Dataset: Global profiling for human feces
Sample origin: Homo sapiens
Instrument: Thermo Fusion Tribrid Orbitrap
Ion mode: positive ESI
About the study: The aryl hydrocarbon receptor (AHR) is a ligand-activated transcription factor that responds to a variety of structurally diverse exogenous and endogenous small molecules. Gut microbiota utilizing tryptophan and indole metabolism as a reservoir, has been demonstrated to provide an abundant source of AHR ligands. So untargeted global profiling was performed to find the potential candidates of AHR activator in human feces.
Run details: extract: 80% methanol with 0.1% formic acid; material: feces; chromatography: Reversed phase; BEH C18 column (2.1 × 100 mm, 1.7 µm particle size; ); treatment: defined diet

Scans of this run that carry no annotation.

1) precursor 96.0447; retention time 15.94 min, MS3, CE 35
78.0344 20
96.0447 100

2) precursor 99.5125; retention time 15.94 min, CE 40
55.2048 64
57.0450 100
74.5146 67
90.7727 63

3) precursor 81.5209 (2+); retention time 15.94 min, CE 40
53.0388 18
54.0343 20
55.5578 14
56.9651 100
58.5050 54
67.5101 20
69.9460 16
130.9892 16

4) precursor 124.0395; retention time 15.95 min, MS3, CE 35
71.9785 12
78.0337 22
80.0500 38
81.4435 11
83.0608 15
96.0443 12
124.0394 100

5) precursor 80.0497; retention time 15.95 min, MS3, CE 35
51.6859 5
53.0390 18
80.0498 100

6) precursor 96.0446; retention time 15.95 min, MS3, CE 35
65.8151 9
78.0339 22
81.0087 12
87.5721 8
96.0445 100

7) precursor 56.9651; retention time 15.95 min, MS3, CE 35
51.1924 97
53.0382 100
54.5860 98

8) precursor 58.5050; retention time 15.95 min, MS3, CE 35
50.8070 90
51.4152 86
52.8839 77
53.3580 96
54.7234 70
55.5396 92
56.0975 88
56.5962 100
56.8615 90

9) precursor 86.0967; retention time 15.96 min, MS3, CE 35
50.0738 65
50.5520 66
51.9816 70
52.1398 72
61.3322 66
63.2858 77
63.6311 85
64.2230 85
66.1133 100
68.3137 90
74.1062 88
74.9684 68
79.8575 85
82.8741 71

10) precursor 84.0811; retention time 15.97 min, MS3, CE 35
52.1295 4
55.0547 9
56.0497 52
56.3721 4
58.8924 4
76.1785 4
84.0810 100

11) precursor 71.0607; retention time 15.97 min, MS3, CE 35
56.0373 65
71.0607 100

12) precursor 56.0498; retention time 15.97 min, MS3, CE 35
50.8416 93
51.1484 96
51.6003 81
52.3960 88
53.3549 100
53.7860 96
54.4245 86

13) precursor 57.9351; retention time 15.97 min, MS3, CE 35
50.2423 33
52.1947 24
56.3103 30
57.9353 100

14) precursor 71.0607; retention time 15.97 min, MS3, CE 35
55.8903 44
71.0608 100

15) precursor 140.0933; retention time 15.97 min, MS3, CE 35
71.1125 83
72.5239 87
75.2604 84
92.6076 81
102.7223 100

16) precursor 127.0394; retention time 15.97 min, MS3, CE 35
63.3907 39
65.4751 40
65.9620 37
72.7898 40
127.0397 100

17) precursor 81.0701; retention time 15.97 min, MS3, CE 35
59.1946 100
63.8528 80

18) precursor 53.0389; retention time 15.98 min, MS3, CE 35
50.7434 57
50.7520 54
50.7577 100

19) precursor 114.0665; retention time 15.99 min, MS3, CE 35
54.2744 87
78.5314 100
103.2912 92

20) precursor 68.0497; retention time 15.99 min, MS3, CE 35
56.4523 86
58.8362 100
63.6384 95

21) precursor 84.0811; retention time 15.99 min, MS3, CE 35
51.3439 96
82.4343 100

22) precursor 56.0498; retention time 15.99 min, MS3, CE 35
51.5323 66
52.0345 100
53.2836 82
54.4653 83

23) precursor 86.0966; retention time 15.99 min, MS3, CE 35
55.6912 36
60.1187 34
70.5698 32
86.0966 100

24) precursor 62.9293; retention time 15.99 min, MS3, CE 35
51.2547 50
53.6734 60
55.1665 58
56.2797 57
56.9186 49
57.4572 56
58.6640 65
60.3348 61
60.5900 58
60.6826 55
62.9293 100

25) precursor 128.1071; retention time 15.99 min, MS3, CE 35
60.8195 85
124.4808 100

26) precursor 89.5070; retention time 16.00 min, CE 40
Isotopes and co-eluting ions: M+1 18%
58.3532 29
63.5720 26
71.1120 31
71.9405 52
72.0813 71
72.9375 100

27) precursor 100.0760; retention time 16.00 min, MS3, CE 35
56.0497 31
74.6060 18
100.0764 100

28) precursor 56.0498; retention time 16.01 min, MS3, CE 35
55.3981 100

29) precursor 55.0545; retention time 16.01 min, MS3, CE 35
51.9236 100

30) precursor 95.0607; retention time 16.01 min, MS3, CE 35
54.0340 19
68.0500 22
75.3084 15
88.1170 15
95.0605 100

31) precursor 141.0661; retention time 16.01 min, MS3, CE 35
96.3156 68
141.0650 100

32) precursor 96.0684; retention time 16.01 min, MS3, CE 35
68.0505 100
96.0681 80

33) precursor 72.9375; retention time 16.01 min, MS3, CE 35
50.0355 79
51.5496 71
54.4387 61
55.7710 72
56.1285 68
56.2958 76
57.0592 61
57.2528 69
58.0861 76
58.4905 57
59.2995 62
60.7457 67
61.0102 69
61.6943 83
62.5410 61
63.6062 100
68.2590 67
69.3881 63

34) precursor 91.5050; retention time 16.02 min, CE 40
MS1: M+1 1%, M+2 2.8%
59.9305 100
72.9505 18
76.9335 19
89.0021 22

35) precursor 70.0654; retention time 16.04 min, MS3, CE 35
56.5037 8
70.0652 100

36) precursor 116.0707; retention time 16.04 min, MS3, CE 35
53.4651 100
112.5685 98

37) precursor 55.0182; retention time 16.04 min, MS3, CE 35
51.6515 83
52.0685 100
52.2041 96

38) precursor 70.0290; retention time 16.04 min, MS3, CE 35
51.9271 64
52.2035 56
52.2651 61
52.3329 64
55.2726 58
55.5819 53
56.1886 73
57.3740 62
57.4347 63
58.4697 69
61.7613 55
64.9556 100
65.5999 77

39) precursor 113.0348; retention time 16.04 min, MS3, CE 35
50.5822 69
50.6017 81
56.0259 66
56.1816 85
56.2491 73
56.6500 86
57.6016 74
59.3934 79
60.0387 76
60.9929 73
62.5653 88
64.2425 86
64.8067 89
67.1700 71
67.9343 63
69.6491 75
72.6819 72
72.8855 68
74.2333 74
76.9612 66
78.9617 80
78.9833 74
80.0379 69
80.0504 90
83.7288 74
85.5977 100
88.8794 71
93.9671 76
98.9703 75
100.9800 83
101.0106 75
102.9732 77

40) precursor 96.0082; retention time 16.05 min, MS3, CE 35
52.7951 73
54.0457 80
55.1694 90
58.7197 72
63.6212 83
63.8106 85
64.7577 86
65.7554 95
68.6075 100
72.3181 95
75.9804 79
81.1118 89
81.8996 82
87.0145 98
90.4858 93
92.3286 84
93.9754 73
